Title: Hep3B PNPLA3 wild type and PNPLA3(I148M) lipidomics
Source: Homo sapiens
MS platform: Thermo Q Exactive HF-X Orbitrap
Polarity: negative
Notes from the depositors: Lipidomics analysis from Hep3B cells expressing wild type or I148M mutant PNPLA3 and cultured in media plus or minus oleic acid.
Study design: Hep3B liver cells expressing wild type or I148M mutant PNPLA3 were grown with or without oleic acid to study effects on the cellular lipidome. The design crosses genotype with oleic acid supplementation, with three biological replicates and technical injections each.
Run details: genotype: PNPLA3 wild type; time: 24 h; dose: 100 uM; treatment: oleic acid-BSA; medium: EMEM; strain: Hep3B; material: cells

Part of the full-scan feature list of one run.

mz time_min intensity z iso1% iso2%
710.6517 16.27 5.5e4 - - -
831.5986 16.30 8.8e4 - - -
868.6891 16.33 1.2e5 1 49 -
642.5602 16.33 4.7e4 1 45 -
704.6205 16.34 2.6e5 1 60 17
772.6088 16.34 1.8e5 1 45 -
710.6272 16.34 4.8e4 1 69 -
861.6945 16.35 1.0e5 - - -
750.5855 16.35 5.0e4 - - -
669.5793 16.35 3.9e4 - - -
847.6461 16.35 3.9e4 1 71 -
894.6194 16.35 3.7e4 - - -
995.6591 16.37 4.4e4 - - -
1102.7231 16.39 4.7e4 1 53 -
988.7301 16.39 4.4e4 1 58 -
1051.8268 16.40 1.1e5 1 61 -
734.5921 16.40 3.8e4 - - -
666.6038 16.42 3.9e4 - - -
812.6188 16.43 2.0e5 - - -
850.6331 16.43 1.7e5 1 45 -
983.8400 16.43 1.4e5 1 68 27
1221.8195 16.45 8.9e4 1 84 -
1175.8154 16.45 4.5e4 1 62 -
440.4190 16.45 4.0e4 - - -
830.5950 16.46 2.7e5 1 47 -
236.1051 16.46 7.1e4 - - -
294.1792 16.46 5.8e4 - - -
1384.7530 16.46 5.6e4 1 77 43
1264.7522 16.46 4.2e4 1 90 -
1134.7861 16.48 1.5e5 1 64 27
693.5693 16.48 1.1e5 1 39 -
481.3322 16.48 1.0e5 1 39 -
1170.7642 16.48 9.5e4 1 71 70
473.2823 16.48 8.8e4 1 34 -
214.4358 16.48 5.9e4 - - -
221.1544 16.48 5.8e4 - - -
556.5008 16.48 5.5e4 - - -
485.4198 16.48 5.5e4 - - -
1310.7495 16.48 4.5e4 - - -
898.5877 16.48 3.8e4 1 53 -
1316.7670 16.49 1.3e5 1 77 -
737.5768 16.49 1.2e5 1 51 -
528.4697 16.49 7.2e4 - - -
248.9450 16.49 5.5e4 - - -
500.4384 16.49 5.4e4 - - -
248.9481 16.49 5.3e4 - - -
249.0327 16.49 4.9e4 - - -
1197.7834 16.49 4.3e4 - - -
248.8910 16.49 4.0e4 - - -
541.4828 16.49 3.7e4 - - -
269.2122 16.49 3.5e4 - - -
760.6081 16.51 3.4e5 1 54 -
583.5302 16.51 7.5e4 1 46 -
668.5761 16.54 1.4e5 1 41 27
910.6594 16.54 1.3e5 1 62 -
695.5960 16.54 8.3e4 1 43 -
632.5989 16.54 7.6e4 1 43 -
796.6676 16.54 4.8e4 - - -
874.7005 16.56 1.1e5 1 38 -
939.6795 16.56 7.4e4 - - -
711.5603 16.56 4.7e4 - - -
779.5480 16.56 4.2e4 - - -
898.6984 16.56 3.6e4 1 59 -
650.6094 16.57 4.0e4 - - -
274.9768 16.58 4.3e4 - - -
730.5762 16.60 1.8e5 1 52 -
348.9539 16.60 4.0e4 - - -
776.6012 16.62 5.7e4 - - -
708.6153 16.62 4.6e4 - - -
824.6181 16.63 1.9e5 1 50 -
735.5818 16.63 1.8e5 - - -
786.6012 16.63 1.2e5 - - -
719.5864 16.63 9.4e4 - - -
839.6198 16.63 3.7e4 - - -
297.0591 16.65 4.3e4 - - -
624.5932 16.68 2.4e5 1 38 -
796.6294 16.68 9.5e4 - - -
1191.7807 16.68 5.9e4 1 63 -
787.6060 16.68 5.9e4 - - -
203.9405 16.68 5.4e4 - - -
230.9857 16.68 4.8e4 - - -
215.0920 16.68 4.5e4 - - -
303.9134 16.68 4.3e4 - - -
777.5488 16.68 4.0e4 - - -
666.6012 16.69 1.7e5 1 44 -
692.2865 16.69 1.3e5 1 51 -
859.6284 16.69 6.9e4 - - -
728.5404 16.69 5.4e4 - - -
791.6076 16.69 4.7e4 - - -
372.9013 16.69 4.1e4 - - -
387.1025 16.69 3.6e4 - - -
1340.2400 16.71 1.8e5 1 105 -
778.6596 16.71 1.5e5 1 55 -
1330.2104 16.71 1.3e5 1 88 56
673.4808 16.71 1.3e5 - - -
697.9630 16.71 1.1e5 - - -
230.9312 16.71 9.5e4 - - -
687.3378 16.71 9.4e4 - - -
728.6419 16.71 9.3e4 - - -
692.9685 16.71 9.3e4 - - -
654.6050 16.71 8.4e4 - - -
760.2226 16.71 8.1e4 - - -
694.5900 16.71 7.0e4 - - -
754.5286 16.71 6.1e4 - - -
727.6470 16.71 5.5e4 - - -
215.1284 16.71 5.3e4 - - -
698.9801 16.71 5.1e4 - - -
861.5966 16.71 4.6e4 - - -
766.7606 16.71 4.5e4 - - -
876.6491 16.71 4.3e4 - - -
334.9973 16.71 3.9e4 - - -
1097.8598 16.71 3.8e4 - - -
840.6207 16.71 3.6e4 - - -
243.9466 16.71 3.5e4 - - -
214.4340 16.72 1.4e5 - - -
874.6544 16.72 6.1e4 - - -
314.1122 16.72 6.1e4 - - -
242.9942 16.72 5.5e4 - - -
302.8278 16.72 4.5e4 - - -
699.4960 16.72 4.2e4 - - -
430.9286 16.72 4.1e4 - - -
297.1529 16.74 1.2e5 - - -
831.5957 16.74 9.9e4 - - -
294.1793 16.74 4.6e4 - - -
982.6544 16.75 6.2e4 - - -
915.6706 16.75 6.1e4 - - -
244.9004 16.75 6.1e4 - - -
722.5907 16.75 6.0e4 - - -
836.6168 16.77 2.9e5 1 57 -
874.5956 16.77 3.6e4 - - -
991.9021 16.79 1.1e5 1 69 -
1059.8903 16.79 1.0e5 1 71 -
1001.8420 16.79 7.5e4 1 76 -
1125.8484 16.79 6.1e4 1 68 -
913.6631 16.80 2.9e5 1 53 -
940.6720 16.80 1.1e5 1 58 -
981.6503 16.80 1.0e5 - - -
826.6779 16.80 8.4e4 - - -
1049.6379 16.80 6.2e4 1 54 -
732.5916 16.80 4.8e4 - - -
975.6335 16.81 4.0e4 - - -
785.6523 16.83 1.2e5 1 58 -
758.6075 16.83 1.1e5 1 49 -
647.4656 16.85 4.9e4 - - -
312.1719 16.85 4.5e4 - - -
882.7037 16.86 1.7e5 1 73 25
640.5800 16.86 8.6e4 1 46 44
764.5842 16.86 5.9e4 - - -
901.6580 16.88 4.0e4 - - -
620.5984 16.89 3.4e5 1 39 10
780.5819 16.89 2.6e5 1 50 -
741.6518 16.89 8.0e4 1 45 -
708.6079 16.89 7.4e4 - - -
786.6256 16.91 3.2e5 1 49 17
809.6395 16.91 1.2e5 1 45 -
856.6890 16.91 4.6e4 - - -
752.6413 16.91 4.1e4 - - -
850.6330 16.91 4.0e4 - - -
248.9450 16.92 4.2e4 - - -
758.6466 16.92 3.9e4 - - -
853.6515 16.92 3.8e4 - - -
764.6048 16.94 5.1e4 - - -
275.0763 16.94 4.4e4 - - -
248.8901 16.94 3.5e4 - - -
1030.5956 16.95 4.8e4 1 72 -
956.5913 16.95 3.7e4 - - -
1083.7636 16.97 2.0e5 1 82 36
962.6078 16.97 9.5e4 1 71 -
824.6186 16.97 7.5e4 1 71 -
1057.7483 16.97 6.6e4 1 67 -
705.5761 16.97 6.4e4 - - -
249.0308 16.97 3.7e4 - - -
728.6426 16.97 3.5e4 - - -
894.6200 16.98 2.6e5 1 58 18
748.6084 16.98 1.3e5 1 53 -
696.6102 16.98 6.1e4 - - -
796.6290 16.98 5.0e4 - - -
697.6112 16.98 4.5e4 - - -
774.6234 17.00 3.4e5 1 45 15
762.6001 17.00 1.7e5 - - -
1194.8085 17.00 1.0e5 1 103 -
680.6200 17.00 1.0e5 1 59 -
723.6257 17.00 4.6e4 - - -
1028.7689 17.00 3.6e4 - - -
778.6380 17.02 7.1e4 - - -
839.6190 17.02 5.1e4 - - -
942.6208 17.06 4.9e4 1 50 -
295.2276 17.06 3.5e4 - - -
810.6815 17.08 1.7e5 1 60 -
843.5927 17.08 1.2e5 - - -
992.6628 17.08 8.5e4 1 63 -
970.6664 17.08 4.4e4 1 69 -
841.6273 17.08 3.8e4 - - -
650.5169 17.08 3.7e4 - - -
873.6787 17.09 9.9e4 1 65 25
848.6561 17.09 7.8e4 1 64 -
664.6257 17.09 3.8e4 - - -
774.6012 17.11 1.8e5 1 52 -
766.6179 17.11 1.3e5 1 45 -
698.6307 17.11 8.2e4 - - -
